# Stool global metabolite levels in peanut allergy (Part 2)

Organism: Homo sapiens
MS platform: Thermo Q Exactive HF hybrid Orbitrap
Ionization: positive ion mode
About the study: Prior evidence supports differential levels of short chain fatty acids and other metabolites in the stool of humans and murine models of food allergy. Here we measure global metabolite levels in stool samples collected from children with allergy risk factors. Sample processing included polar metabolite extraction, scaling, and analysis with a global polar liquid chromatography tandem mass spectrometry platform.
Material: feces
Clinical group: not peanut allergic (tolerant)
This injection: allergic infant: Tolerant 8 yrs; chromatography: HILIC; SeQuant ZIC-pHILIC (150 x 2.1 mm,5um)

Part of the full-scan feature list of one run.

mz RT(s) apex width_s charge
174.055 335 3.0e6 25 1
242.114 335 7.6e5 31 -
186.124 337 7.3e6 22 1
133.097 341 7.9e6 18 1
128.082 342 1.0e7 18 1
229.119 344 1.4e6 31 -
190.144 344 7.3e5 29 -
169.061 345 1.4e6 18 -
216.087 345 6.6e5 32 -
88.076 349 3.9e6 31 1
170.081 352 6.4e6 28 -
114.055 352 1.0e6 20 -
178.090 352 9.0e5 22 -
152.071 352 8.6e5 20 -
178.107 353 1.1e7 25 1
116.071 353 4.5e6 18 -
155.082 356 9.3e6 31 -
134.081 357 2.3e6 17 -
189.124 357 1.7e6 49 -
228.087 357 7.7e5 22 1
178.053 361 1.8e7 28 -
307.108 361 6.5e6 25 1
188.092 361 5.1e6 33 -
228.087 361 7.4e5 13 -
154.050 362 2.6e7 26 1
268.104 362 1.8e7 22 1
203.103 362 7.9e6 28 1
172.108 362 7.6e6 21 1
212.095 362 4.1e6 8 -
259.166 367 8.4e5 45 -
220.059 367 6.5e5 12 -
160.097 368 1.6e7 31 1
100.076 368 7.0e6 26 -
269.106 368 7.3e5 15 -
220.119 370 1.8e8 26 1
200.092 370 8.8e6 20 1
212.095 370 4.6e6 9 -
221.117 370 1.3e6 19 1
300.154 370 1.2e6 33 1
180.102 371 6.3e6 27 -
187.083 371 6.1e6 15 1
300.156 371 1.1e6 40 1
217.119 371 7.4e5 26 -
257.114 371 7.3e5 24 1
220.179 371 7.0e5 17 1
99.056 373 6.7e5 12 -
160.133 374 1.9e7 20 1
226.108 374 1.4e6 27 1
212.103 375 7.1e6 26 -
185.092 375 1.5e6 32 -
229.097 375 7.2e5 23 -
156.066 377 1.0e6 37 -
212.095 378 5.1e6 5 1
167.045 378 4.7e6 18 1
190.108 378 2.9e6 62 -
229.119 378 8.9e5 27 -
174.076 380 3.6e6 21 1
206.103 380 1.0e6 29 -
222.112 380 7.8e5 21 1
144.066 382 2.3e6 23 1
204.123 382 1.2e6 23 1
128.071 384 1.2e6 30 -
231.113 386 1.4e7 29 1
172.097 386 3.9e6 31 1
136.062 387 4.5e7 20 1
230.048 387 1.1e7 16 1
219.134 387 1.1e6 39 -
164.092 387 9.9e5 22 -
171.149 389 2.0e7 29 1
242.102 391 3.6e6 15 1
218.085 391 9.3e5 19 -
83.061 391 8.7e5 126 -
226.129 391 7.4e5 23 -
224.092 391 7.3e5 45 -
213.087 392 7.8e6 18 -
231.085 392 9.5e5 20 -
264.099 392 7.8e5 21 1
148.097 393 1.4e6 17 -
74.061 398 1.8e6 10 -
174.113 398 1.6e6 13 1
154.087 398 1.4e6 19 1
86.061 398 7.6e5 18 -
171.077 399 5.0e7 22 1
166.073 399 1.5e7 18 1
240.087 399 5.4e6 11 1
176.128 399 2.4e6 24 -
215.103 399 1.7e6 24 1
182.082 399 1.6e6 37 -
208.118 399 1.3e6 21 -
265.130 399 1.1e6 19 -
168.066 399 1.1e6 27 1
197.092 399 7.3e5 28 -
114.067 402 5.1e6 15 1
180.123 402 4.2e6 9 1
186.113 402 1.3e6 17 1
146.081 407 1.1e7 21 1
202.108 407 4.8e6 17 1
141.096 407 8.5e5 8 -
146.118 409 6.6e6 16 1
203.103 409 2.1e6 23 1
141.035 409 8.2e5 11 -
208.064 410 1.4e6 19 1
416.205 410 1.2e6 34 -
214.108 410 1.0e6 26 -
245.150 410 9.4e5 18 -
120.081 410 7.8e5 6 -
132.066 410 7.1e5 33 -
188.128 412 6.7e5 35 -
188.074 413 9.2e6 15 1
245.149 413 6.8e5 22 -
141.035 416 1.7e6 11 1
144.102 418 9.1e6 18 1
186.088 418 2.7e6 21 1
142.063 418 2.2e6 21 -
162.076 418 1.4e6 27 -
416.208 418 1.2e6 33 1
141.066 419 3.9e8 23 1
138.055 419 5.0e6 15 -
158.093 419 4.9e6 20 1
229.155 419 3.2e6 19 1
189.074 419 6.6e5 20 -
115.087 421 4.7e6 10 1
141.096 421 1.6e6 10 -
166.086 422 3.7e7 18 1
176.114 422 1.7e7 16 -
120.081 422 3.5e6 13 1
174.113 422 2.7e6 18 1
253.130 422 2.0e6 23 1
184.118 422 1.1e6 20 -
285.143 422 1.1e6 14 1
129.105 422 9.7e5 17 -
285.145 422 9.5e5 23 1
286.139 424 1.7e6 27 -
141.036 424 1.7e6 8 -
167.090 424 1.0e6 21 -
192.123 424 7.6e5 16 -
137.046 428 5.8e7 18 1
286.140 430 1.8e6 29 -
237.087 430 1.4e6 18 1
212.140 430 1.0e6 20 1
262.166 433 6.8e5 33 1
174.076 434 2.1e7 24 1
230.103 434 2.2e6 21 -
159.028 434 1.1e6 20 -
262.164 434 8.3e5 13 1
183.077 435 2.6e6 21 -
104.071 435 8.1e5 27 -
186.113 439 3.0e6 17 -
255.134 440 8.0e6 17 1
212.095 440 7.5e6 45 -
172.097 440 1.0e6 23 -
184.097 442 1.2e6 18 1
176.092 446 3.5e6 23 1
162.058 450 7.6e6 11 1
137.027 452 7.4e7 19 1
140.071 452 1.4e7 17 1
119.017 452 8.4e6 20 1
190.108 452 1.7e6 29 1
217.097 452 1.6e6 18 -
194.082 452 1.0e6 19 -
268.120 452 9.1e5 10 1
186.077 454 1.4e7 20 1
268.122 455 8.5e5 12 1
144.102 457 4.5e7 20 1
92.111 457 9.7e5 14 -
132.102 459 1.1e8 20 1
200.103 459 7.1e6 12 1
168.066 459 4.8e6 15 1
186.087 460 9.2e7 13 1
198.088 460 1.7e6 10 -
223.072 460 1.5e6 15 1
162.113 462 3.6e6 15 1
230.114 462 3.4e6 10 1
215.103 462 2.1e6 20 1
316.099 462 7.3e5 12 -
276.109 462 7.0e5 15 -
294.119 463 2.7e6 13 1
169.097 463 2.2e6 27 1
267.135 463 1.1e6 12 1
130.050 463 9.8e5 12 -
157.061 463 9.1e5 10 -
255.135 463 8.5e5 14 -
220.118 463 8.5e5 33 1
316.102 463 7.2e5 14 -
146.081 465 1.9e6 12 -
152.057 465 7.8e5 20 -
208.008 465 7.0e5 23 1
141.066 467 2.6e7 14 1
226.107 467 2.4e6 15 1
206.103 467 1.8e6 27 -
208.006 467 1.3e6 10 1
206.045 467 6.9e5 7 -
208.061 469 4.2e8 16 1
162.055 469 5.3e7 16 1
230.043 469 2.5e7 16 1
190.050 469 1.1e7 15 1
437.094 469 6.8e5 11 1
137.046 470 3.2e6 18 -
208.006 470 1.4e6 12 1
437.098 470 7.5e5 15 1
173.092 472 2.9e6 16 1
339.154 472 2.3e6 24 1
269.088 472 2.1e6 17 1
216.087 472 1.3e6 19 -
226.069 474 6.7e6 12 1
204.087 475 6.6e7 16 1
339.156 475 2.0e6 24 1
335.183 475 6.8e5 12 -
159.077 478 8.0e6 11 1
184.064 478 3.4e6 14 1
130.086 480 2.5e7 24 1
86.097 480 7.1e6 17 1
162.076 480 3.4e6 25 -
408.167 480 1.0e6 16 1
408.163 480 9.2e5 18 1
139.119 481 2.4e7 17 -
196.097 481 1.3e7 13 1
170.081 481 1.0e7 17 1
189.087 481 9.0e6 13 1
133.105 481 4.8e6 11 -
154.050 481 4.4e6 13 1
188.092 481 3.6e6 10 -
92.111 481 2.5e6 13 -
187.108 481 1.9e6 16 1
200.092 481 1.6e6 13 -
212.038 481 1.4e6 13 1
160.074 481 9.6e5 13 2
144.066 481 9.4e5 24 -
118.110 484 7.0e5 6 -
118.109 485 7.6e5 8 -
295.141 486 1.3e6 17 1
295.139 488 1.4e6 17 1
189.076 488 7.3e5 10 -
118.063 490 2.1e6 10 1
205.097 491 6.6e5 6 -
118.087 492 4.0e8 18 1
72.082 492 3.4e6 14 -
147.065 492 6.8e5 11 -
139.050 494 3.8e7 15 1
150.058 494 3.2e7 15 -
119.084 494 6.9e5 18 -
88.076 495 5.9e7 17 1
156.072 495 1.7e7 15 -
161.092 495 1.7e7 17 1
182.082 495 1.2e7 14 1
174.124 495 1.1e6 12 -
118.110 496 1.9e6 12 -
118.064 496 1.7e6 7 -
133.032 496 1.0e6 13 -
160.097 499 6.2e6 19 1
205.098 499 1.4e6 19 -
168.066 502 1.5e7 15 1
144.077 503 2.5e6 12 -
230.114 505 1.4e7 20 1
182.093 506 1.5e8 16 1
212.095 506 8.8e6 12 1
203.140 506 8.6e5 15 -
157.061 506 7.7e5 12 -
144.618 506 7.7e5 12 -
183.090 506 7.6e5 12 1
164.092 506 7.5e5 15 -
260.149 509 1.3e6 8 -
174.113 510 2.6e6 18 1
198.022 510 2.0e6 12 1
260.150 510 1.3e6 14 -
189.076 510 1.3e6 13 -
138.055 510 7.6e5 19 -
243.124 510 7.1e5 14 -
154.050 511 1.2e7 15 1
218.103 513 1.2e6 22 1
222.097 514 1.3e7 18 1
186.076 514 1.4e6 18 -
186.113 514 1.2e6 14 -
204.087 515 1.0e7 21 -
244.080 515 2.2e6 15 1
198.077 517 3.0e6 18 1
187.108 517 1.4e6 18 -
261.181 517 9.9e5 12 1
256.119 517 8.1e5 19 -
228.087 517 7.5e5 15 -
156.077 517 6.8e5 12 -
190.083 518 2.4e6 14 -
184.108 518 1.6e6 12 1
226.108 518 1.5e6 18 1
169.098 518 8.2e5 43 -
200.092 518 7.6e5 16 -
256.117 518 7.2e5 26 -
216.098 521 7.9e6 18 1
162.113 522 3.7e7 18 1
200.103 524 1.8e6 16 1
175.072 524 8.3e5 12 -
174.076 525 2.7e6 12 -
204.135 525 2.6e6 15 1
212.093 526 3.6e7 16 1
148.097 526 5.3e6 30 1
235.181 526 4.1e6 37 -
189.124 526 1.9e6 19 1
206.103 526 9.2e5 20 -
234.098 526 8.4e5 13 1
176.092 527 3.7e7 13 1
216.087 527 2.9e6 12 1
177.087 527 2.1e6 10 1
188.092 532 3.2e6 15 1
245.149 532 1.7e6 31 -
152.057 532 1.1e6 13 -
206.045 532 8.1e5 19 1
130.059 532 6.8e5 5 -
276.156 532 6.7e5 16 1
147.077 533 1.3e6 12 -
130.113 533 8.2e5 4 -
104.071 534 9.4e6 15 1
130.059 534 1.3e6 7 -
230.102 537 1.8e7 15 1
231.106 537 7.5e5 11 1
130.060 538 1.6e6 7 1
130.114 538 1.2e6 6 -
130.113 540 1.8e6 9 -
130.059 541 2.0e6 7 1
130.086 544 4.3e8 20 1
84.081 544 1.5e7 18 1
131.084 544 1.0e6 17 -
222.097 544 7.5e5 36 -
170.093 544 6.7e5 17 -
175.108 545 5.8e6 14 -
80.050 545 4.0e6 92 1
204.087 545 9.9e5 5 -
247.113 546 6.7e5 17 -
72.082 548 3.4e6 14 1
118.087 549 6.9e7 17 1
124.100 549 1.5e7 16 -
130.113 549 1.6e6 8 -
190.144 549 8.6e5 17 1
246.109 550 2.2e7 16 1
224.056 550 4.7e6 12 1
155.082 550 3.0e6 11 1
162.055 550 2.4e6 14 1
200.092 550 2.1e6 13 1
190.108 551 2.0e6 17 -
217.155 556 2.7e6 12 -
133.061 556 1.5e6 12 -
164.092 556 9.0e5 12 -
224.113 556 8.2e5 14 1
247.128 556 7.3e5 14 1
211.072 557 7.0e6 9 1
184.061 557 6.6e6 18 1
134.082 557 1.9e6 13 -
114.092 558 6.8e5 64 -
247.130 558 6.8e5 14 1
230.103 558 6.6e5 9 -
182.093 561 4.8e6 16 1
228.033 561 3.1e6 10 1
116.093 562 8.4e5 13 -
116.048 562 6.9e5 12 -
148.097 563 3.6e6 14 1
116.071 565 2.0e8 16 1
122.085 565 7.7e7 16 1
146.118 565 3.4e7 15 1
202.071 566 4.3e6 14 1
70.066 566 2.5e6 15 1
121.081 566 1.3e6 13 -
160.097 569 5.3e6 23 1
174.088 569 1.0e6 15 -
116.094 569 8.1e5 8 -
170.093 570 3.1e7 16 1
158.093 570 9.0e6 16 1
189.124 570 6.7e6 13 1
214.119 570 1.2e6 17 -
204.098 572 7.7e5 11 -
245.139 573 3.4e6 10 1
227.128 573 2.4e6 12 1
267.121 573 7.6e5 15 -
121.102 573 6.6e5 13 -
165.055 573 6.6e5 13 -
182.081 574 1.8e7 16 1
202.082 576 1.1e7 13 1
262.165 576 2.4e6 13 1
272.113 577 1.0e7 13 1
255.134 577 9.3e6 13 1
192.109 577 5.8e6 15 -
178.108 577 2.7e6 15 1
206.103 577 1.2e6 12 1
231.171 577 9.6e5 12 1
259.129 577 7.1e5 16 1
104.071 579 1.8e7 16 1
212.095 579 1.1e7 25 1
217.155 579 5.1e6 12 1
245.150 579 4.9e6 20 -
214.071 579 1.0e6 14 -
218.103 579 7.4e5 16 1
139.018 579 7.2e5 70 -
256.082 580 1.4e7 14 1
164.092 580 4.6e6 15 1
160.109 582 2.4e6 11 -
124.040 582 2.0e6 12 -
222.098 582 1.8e6 17 -
132.102 582 1.0e6 16 -
229.155 583 6.8e6 11 1
204.087 585 4.6e6 13 1
247.165 585 7.2e5 14 1
134.081 586 3.3e7 14 1
